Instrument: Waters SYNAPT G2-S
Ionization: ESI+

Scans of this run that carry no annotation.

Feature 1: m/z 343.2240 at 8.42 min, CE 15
very strong [above 50% of base peak] | 144.926,190.096,203.144,242.078,243.194,275.839,319.058,343.221
strong [15-50%] | 167.005,177.057,187.097,193.104,222.902,324.220

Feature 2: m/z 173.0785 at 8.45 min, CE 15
very strong [above 50% of base peak] | 105.073,116.058,133.061,146.043
strong [15-50%] | 118.067,132.042,134.068

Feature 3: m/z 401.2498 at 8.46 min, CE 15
very strong [above 50% of base peak] | 296.291
strong [15-50%] | 124.119,137.044,198.060,218.017,264.014,283.263,290.836,297.284,297.297,342.844,349.224,355.208,401.249

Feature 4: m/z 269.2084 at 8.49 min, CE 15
very strong [above 50% of base peak] | 130.976,133.076,135.120,165.127,208.078,226.119,240.272,256.058
strong [15-50%] | 198.116,231.126

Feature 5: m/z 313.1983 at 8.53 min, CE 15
very strong [above 50% of base peak] | 206.850
strong [15-50%] | 109.085,131.060,138.077,148.017,189.052,214.061,221.897,229.086,236.873,267.817,275.204,277.165,286.185

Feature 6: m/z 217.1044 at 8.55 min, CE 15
very strong [above 50% of base peak] | 142.078,143.072,148.113,158.078,186.017
strong [15-50%] | 134.941,183.164,187.100

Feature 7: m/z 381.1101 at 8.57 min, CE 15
very strong [above 50% of base peak] | 117.088,134.939,155.847,174.941,184.888,199.044,210.192,214.108,214.895,220.960,221.166,223.960,240.299,255.088,259.730,264.949,268.776,274.889,280.181,295.297,299.973,301.847,304.862,322.651,323.159,323.976,336.343,337.041,339.819,346.747,352.384,359.783,362.842,369.697,377.139,378.839

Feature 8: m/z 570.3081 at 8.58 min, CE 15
very strong [above 50% of base peak] | 254.778,570.313
strong [15-50%] | 186.096,195.934,222.998,242.852,247.216,283.186,284.272,288.782,310.385,311.131,319.836,331.101,337.406,340.799,347.110,361.150,363.222,365.833,378.771,379.004,385.141,405.009,405.105,411.991,420.234,459.922,460.060,463.753,469.996,477.847,533.065,546.649,550.972,563.337

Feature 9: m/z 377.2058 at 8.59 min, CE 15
very strong [above 50% of base peak] | 125.988,154.165,177.069,245.817,336.824,377.210
strong [15-50%] | 114.065,163.073,182.897,221.064,249.106,264.152,343.212,377.204

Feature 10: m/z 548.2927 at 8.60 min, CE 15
very strong [above 50% of base peak] | 548.299
strong [15-50%] | 127.055,136.043,184.077,253.046,262.050,269.972,284.810,300.891,301.079,302.850,306.769,313.797,322.868,342.803,373.177,386.807,388.800,397.757,401.151,410.192,418.330,418.341,426.842,462.772,463.159,489.931,536.785

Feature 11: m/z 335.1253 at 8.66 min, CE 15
very strong [above 50% of base peak] | 335.126
medium [4-15%] | 215.177,275.172
weak [below 4%] | 144.892,146.074,148.087,184.989,191.101,192.139,210.769,224.126,225.856,235.085,252.856,254.290,275.907,279.065,281.790,291.159,294.154,295.172,323.163,327.887

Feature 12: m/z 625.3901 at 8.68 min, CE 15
very strong [above 50% of base peak] | 317.215,335.125,625.398
strong [15-50%] | 104.108,128.954,150.977,158.964,184.887,242.149,244.890,296.941,302.846,310.913,339.251,340.125,344.849,354.861,370.898,386.131,386.802,408.906,416.776,433.222,442.763,448.505,454.181,471.959,472.572,473.147,498.175,500.913,521.367,528.655,528.926,538.513,542.940

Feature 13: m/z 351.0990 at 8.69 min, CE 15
very strong [above 50% of base peak] | 137.096,167.065,174.992,186.104,192.941,312.308,316.799,321.207,333.185,335.175

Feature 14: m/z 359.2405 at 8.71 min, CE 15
very strong [above 50% of base peak] | 359.241
strong [15-50%] | 319.689,357.284
medium [4-15%] | 102.101,106.867,113.974,149.983,151.118,153.071,156.016,184.893,192.857,198.044,200.894,201.922,205.936,214.987,233.932,252.915,271.153,273.896,278.816,295.776,299.852,309.849,311.141,318.825,320.690,325.359,328.307,335.213,339.686,345.130,349.349,354.897,355.131

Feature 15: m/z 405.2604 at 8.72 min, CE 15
very strong [above 50% of base peak] | 184.893,356.110,363.446,405.259
strong [15-50%] | 130.843,150.993,151.012,154.969,156.200,186.885,200.863,203.135,205.071,216.021,221.999,224.939,237.026,263.178,295.702,295.827,303.269,312.140,313.366,317.915,332.726,339.384,352.099,366.985,382.397,383.950,386.806

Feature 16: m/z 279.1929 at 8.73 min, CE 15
very strong [above 50% of base peak] | 201.047
strong [15-50%] | 125.133,183.035,203.048,208.074,238.126,245.294
medium [4-15%] | 106.063,111.045,134.099,148.992,157.890,173.052,178.080,193.170,201.058,202.049,263.915

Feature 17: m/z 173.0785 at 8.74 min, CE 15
very strong [above 50% of base peak] | 101.040,144.081,158.270

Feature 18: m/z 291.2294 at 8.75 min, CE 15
very strong [above 50% of base peak] | 108.988,161.116,163.005,163.122,252.051,254.127

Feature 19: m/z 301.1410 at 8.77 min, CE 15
very strong [above 50% of base peak] | 105.068,121.876,123.034,166.022,169.854,178.213,234.174,241.900,245.082,245.824,263.813,301.140
strong [15-50%] | 103.850,111.035,120.163,120.865,125.943,132.080,151.200,155.036,156.041,164.991,186.910,211.258,218.124,225.948,226.884,231.116,238.214,252.739,254.813,283.244,287.794,296.229,298.916,299.175

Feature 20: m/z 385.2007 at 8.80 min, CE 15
very strong [above 50% of base peak] | 121.029,184.885,195.106,212.235,230.103,231.037,267.107,366.373,385.201
strong [15-50%] | 144.930,241.836,352.136

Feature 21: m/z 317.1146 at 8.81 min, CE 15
very strong [above 50% of base peak] | 187.115,207.071,257.096,277.144
strong [15-50%] | 191.028

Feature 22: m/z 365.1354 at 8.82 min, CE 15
very strong [above 50% of base peak] | 365.136
strong [15-50%] | 164.927,186.887,200.802,203.079,222.914,320.080,324.012,324.326,327.076,349.859

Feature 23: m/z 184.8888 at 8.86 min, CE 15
very strong [above 50% of base peak] | 121.093,127.135,128.063,145.090,171.054

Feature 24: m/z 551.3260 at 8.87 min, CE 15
very strong [above 50% of base peak] | 551.322
strong [15-50%] | 143.052,149.046,171.086,283.263,328.827,341.423,352.159,383.315,418.335,450.784,455.343
medium [4-15%] | 120.997,140.971,150.043,152.146,156.043,166.092,169.070,179.073,217.948,224.033,231.096,234.913,258.861,324.823,324.876,330.848,344.297,355.873,384.327,395.388,401.239,401.842,418.825,455.315

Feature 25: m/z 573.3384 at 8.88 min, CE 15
very strong [above 50% of base peak] | 158.962,168.058,186.914,222.907,252.876,302.176,342.078,418.815,573.336
strong [15-50%] | 106.951,116.992,151.057,152.060,220.035,220.879,224.830,230.088,237.039,245.093,245.148,299.202,301.137,306.850,334.817,335.373,342.839,343.772,345.399,362.826,412.721,413.297,475.379,480.922,510.747,517.914,527.754

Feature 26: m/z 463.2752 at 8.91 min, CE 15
very strong [above 50% of base peak] | 463.272
strong [15-50%] | 221.753,424.464
medium [4-15%] | 115.069,125.854,128.956,145.913,146.923,170.053,222.909,247.805,271.153,301.122,309.001,314.847,324.889,329.257,330.658,331.765,338.126,340.035,341.966,353.020,353.211,363.336,366.139,367.369,374.828,391.070,394.487,395.141,400.367,414.920,437.237,443.175,461.656

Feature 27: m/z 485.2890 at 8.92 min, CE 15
very strong [above 50% of base peak] | 485.292
strong [15-50%] | 167.956,173.076,184.887,213.813,215.083,216.927,231.180,242.129,278.962,298.284,308.843,312.295,322.175,332.354,342.228,343.228,351.123,372.287,393.200,393.938,397.268,415.144,441.693,446.128,470.037,479.247,481.245
medium [4-15%] | 144.931,166.915,207.873,334.852,399.840,410.996,438.939,462.337

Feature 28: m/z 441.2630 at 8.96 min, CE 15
very strong [above 50% of base peak] | 184.885,196.895,207.055,236.038,244.894,270.082,303.155,311.159,316.243,325.324,335.202,338.213,339.247,368.248,391.198,402.986,422.081,433.004,441.263
strong [15-50%] | 315.149,422.981

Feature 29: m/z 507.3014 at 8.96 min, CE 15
very strong [above 50% of base peak] | 128.952,209.136,298.276,326.014,328.184,385.288,419.221,494.282,507.301
strong [15-50%] | 141.051,184.889,212.954,227.197,295.883,304.980,344.816,348.812,368.188,383.221,410.047,426.190,435.218

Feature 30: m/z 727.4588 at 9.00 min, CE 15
very strong [above 50% of base peak] | 727.456
weak [below 4%] | 122.926,183.099,215.087,262.277,270.980,283.868,295.034,302.860,305.937,308.057,321.241,328.299,353.027,375.194,385.781,386.823,389.772,394.085,419.501,436.696,486.231,499.763,514.231,534.509,549.182,553.240,558.746,559.357,584.721,598.835,608.458,655.695,697.962,698.859,711.433
